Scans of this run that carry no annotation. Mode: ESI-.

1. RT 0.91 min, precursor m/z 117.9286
mz,intensity
117.929,100
100.926,9

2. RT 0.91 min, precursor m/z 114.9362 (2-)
mz,intensity
114.936,100
97.931,5

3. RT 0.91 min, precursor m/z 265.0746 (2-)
mz,intensity
59.013,100
96.960,74
85.029,6
95.375,4
217.020,4
236.543,4
149.743,3
151.780,3
117.097,3
103.411,3
55.388,3
72.533,3
58.280,3
60.746,3
54.595,3
52.497,2

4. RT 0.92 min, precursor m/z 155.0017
mz,intensity
120.717,100
80.524,93
55.704,87
97.569,85
61.622,84
85.462,84
78.393,83
77.883,81
85.061,77
64.989,76
69.604,76
61.360,74
54.567,68

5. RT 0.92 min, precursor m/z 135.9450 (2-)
mz,intensity
135.945,100
109.942,75
80.965,18
105.960,6
97.124,4
108.639,4
130.865,4
141.781,4
66.458,4
137.620,4
63.783,3
79.455,3
60.819,3
57.626,3
70.698,3
54.294,3
54.542,3
57.827,3
65.983,3
55.429,3
60.864,3
62.748,3
52.036,3
58.157,3
53.354,3

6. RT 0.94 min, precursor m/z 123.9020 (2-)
mz,intensity
123.902,100
131.230,1
143.583,1
78.899,1
64.478,1
79.551,1
68.665,1

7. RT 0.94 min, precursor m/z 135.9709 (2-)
mz,intensity
135.971,100
109.942,25
80.965,7
105.960,2
130.056,1
56.550,1
90.319,1
110.507,1
91.328,1
118.653,1
58.213,1
78.555,1
53.732,1
51.314,1
50.327,1

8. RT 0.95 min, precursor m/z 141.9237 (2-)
mz,intensity
99.926,100
109.934,77
141.924,41
60.017,14
59.013,7
163.481,4
129.578,4
110.489,3
72.312,3
55.015,3
72.583,3
55.520,3
70.301,3
53.327,2

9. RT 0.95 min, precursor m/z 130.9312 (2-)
mz,intensity
130.931,100
103.006,2
111.114,2
64.877,2
75.490,2
112.635,2
82.139,2
99.213,2
51.761,1

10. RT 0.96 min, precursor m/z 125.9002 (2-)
mz,intensity
125.900,100
83.830,1
109.549,1
142.808,1
81.416,1
81.014,1
53.915,1
74.095,1
61.677,1
87.542,1
64.062,1
57.266,1

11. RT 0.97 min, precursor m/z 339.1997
mz,intensity
339.200,100
183.013,2
284.849,2
56.075,1

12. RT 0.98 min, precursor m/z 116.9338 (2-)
mz,intensity
99.926,100

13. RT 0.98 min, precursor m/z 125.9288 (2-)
mz,intensity
125.929,100
116.319,2
61.881,1
90.263,1
75.406,1
55.606,1

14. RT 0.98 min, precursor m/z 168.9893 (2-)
mz,intensity
168.989,100
123.050,7
106.807,6
130.088,6
183.597,6
80.006,6
121.371,6
127.051,6
72.488,6
104.598,5
88.177,5
93.495,5
51.705,5
97.709,5
73.317,5
60.351,5
69.123,4

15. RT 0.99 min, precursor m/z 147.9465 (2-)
mz,intensity
103.957,100
147.947,3
79.154,2

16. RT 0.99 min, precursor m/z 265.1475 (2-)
mz,intensity
265.148,100
59.013,53
96.960,34
232.776,2
262.036,2
207.024,2
99.585,2
95.533,2
285.464,2
153.789,2
89.485,1
130.480,1
52.060,1
62.642,1
82.670,1
72.694,1
73.286,1
90.716,1

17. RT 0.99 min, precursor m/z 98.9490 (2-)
mz,intensity
98.949,100
119.881,1
51.214,1
88.600,1
86.060,1
57.861,1
72.071,1
70.301,1
85.564,1
54.960,1
105.734,1
83.567,1
74.396,1
58.017,1
88.011,1
66.592,1
69.061,1
53.492,1
77.906,1
54.033,1

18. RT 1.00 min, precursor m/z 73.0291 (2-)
mz,intensity
73.029,100
87.697,7
74.709,7
65.023,6
55.568,6
53.639,6
55.727,6
67.017,6
75.701,5
62.135,5

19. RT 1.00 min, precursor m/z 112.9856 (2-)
mz,intensity
68.995,100
95.952,34
62.201,7
88.870,7
89.392,6
90.834,6
124.940,6
65.439,6
63.485,6
68.189,5

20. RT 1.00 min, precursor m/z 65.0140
mz,intensity
65.014,100
53.993,1

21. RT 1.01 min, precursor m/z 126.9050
mz,intensity
126.905,100
59.013,2
82.946,2
78.913,2
72.917,2
72.950,2

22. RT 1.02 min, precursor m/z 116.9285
mz,intensity
116.929,100
99.926,10

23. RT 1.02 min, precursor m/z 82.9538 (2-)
mz,intensity
82.954,100
66.959,3

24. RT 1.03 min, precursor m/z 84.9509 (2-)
mz,intensity
84.951,100
68.956,3

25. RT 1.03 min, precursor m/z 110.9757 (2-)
mz,intensity
110.976,100
79.957,8
95.952,1
80.965,1

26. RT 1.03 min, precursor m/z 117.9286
mz,intensity
117.929,100
100.926,10

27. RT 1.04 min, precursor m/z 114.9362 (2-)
mz,intensity
114.936,100
97.931,5

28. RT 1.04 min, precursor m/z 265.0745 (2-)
mz,intensity
59.013,100
96.960,56
286.114,4
267.956,3
121.760,3
116.082,3
191.229,3
102.609,3
219.892,3
84.568,3
121.885,3
103.827,3
83.556,3
78.654,3
181.563,3
247.729,3
81.555,3
207.104,3
131.114,3
53.348,3
145.466,3
75.612,3
70.996,3
72.010,2
68.000,2
56.594,2
53.401,2

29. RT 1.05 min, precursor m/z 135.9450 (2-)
mz,intensity
135.945,100
109.942,66
80.965,25
105.960,5
79.957,4
84.263,4
121.331,4
117.598,4
82.671,3
120.553,3
56.627,3
93.647,3
69.365,3
127.672,3
84.366,3
86.035,3
81.334,3
73.753,3
63.415,3
60.058,3

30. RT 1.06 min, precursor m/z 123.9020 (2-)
mz,intensity
123.902,100
79.957,1
117.274,1
133.259,1
139.861,1
91.554,1
70.711,1

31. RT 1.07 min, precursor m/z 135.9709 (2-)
mz,intensity
135.971,100
109.942,23
80.965,6
105.960,2
127.681,1
130.914,1
148.938,1
113.176,1
142.237,1
82.036,1
60.476,1
59.276,1
66.147,1

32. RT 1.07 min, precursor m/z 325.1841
mz,intensity
325.184,100
183.012,3
272.704,1
221.896,1
322.052,1
250.793,1
104.888,1
242.849,1
203.055,1
111.025,1
96.044,1

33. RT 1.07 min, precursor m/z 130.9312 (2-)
mz,intensity
130.931,100
87.045,3
103.041,3
82.447,3
99.795,2
57.727,2
102.555,2
95.018,2
85.221,2
63.649,2
57.034,2

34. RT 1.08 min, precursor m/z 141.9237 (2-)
mz,intensity
99.926,100
109.934,62
141.924,36
60.017,6
84.147,5
132.393,5
145.341,5
73.147,4
100.318,4
93.791,4
153.312,4
158.833,4
59.013,4
122.804,4
91.469,4
55.725,4
113.210,4
61.915,4
138.413,4
60.940,4
57.701,4
55.482,3

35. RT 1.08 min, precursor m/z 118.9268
mz,intensity
118.927,100
101.924,7
76.970,2
108.113,1

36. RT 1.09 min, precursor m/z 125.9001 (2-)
mz,intensity
125.900,100
91.634,1
117.960,1
107.145,1
63.822,1
110.762,1
87.347,1
70.246,1
100.038,1
78.960,1
64.712,1
66.382,1
59.763,1
68.996,1

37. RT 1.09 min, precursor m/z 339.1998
mz,intensity
339.200,100
322.056,2
322.343,2
226.154,2
160.917,2
111.942,1
146.854,1

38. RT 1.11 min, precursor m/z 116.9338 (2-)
mz,intensity
99.926,100

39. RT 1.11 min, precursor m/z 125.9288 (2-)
mz,intensity
125.929,100
134.171,2
68.494,2
99.899,2
99.813,2
95.291,2
95.397,2
88.109,1
54.634,1

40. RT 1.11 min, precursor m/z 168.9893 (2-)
mz,intensity
168.989,100
90.928,6
85.737,6
73.139,6
166.910,6
161.198,6
111.012,5
114.298,5
92.697,5
55.361,5
66.328,5
160.550,5
65.546,5
96.351,5
50.702,5
62.808,5
50.581,4
51.568,4

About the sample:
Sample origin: Mus musculus
Instrument: Thermo Exactive Plus Orbitrap
Preparation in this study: BMDMs stimulated 9 h, harvested in cold saline; three-phase chloroform/methanol/water extraction, aqueous phase dried; HILIC amide column, Q Exactive Orbitrap, positive and negative mode, data-dependent MS2.
Genotype: wild type
Treatment: cystine starvation plus LPS
Time: 9 h
Method: HILIC, negative mode
Material: bone marrow-derived macrophages
Data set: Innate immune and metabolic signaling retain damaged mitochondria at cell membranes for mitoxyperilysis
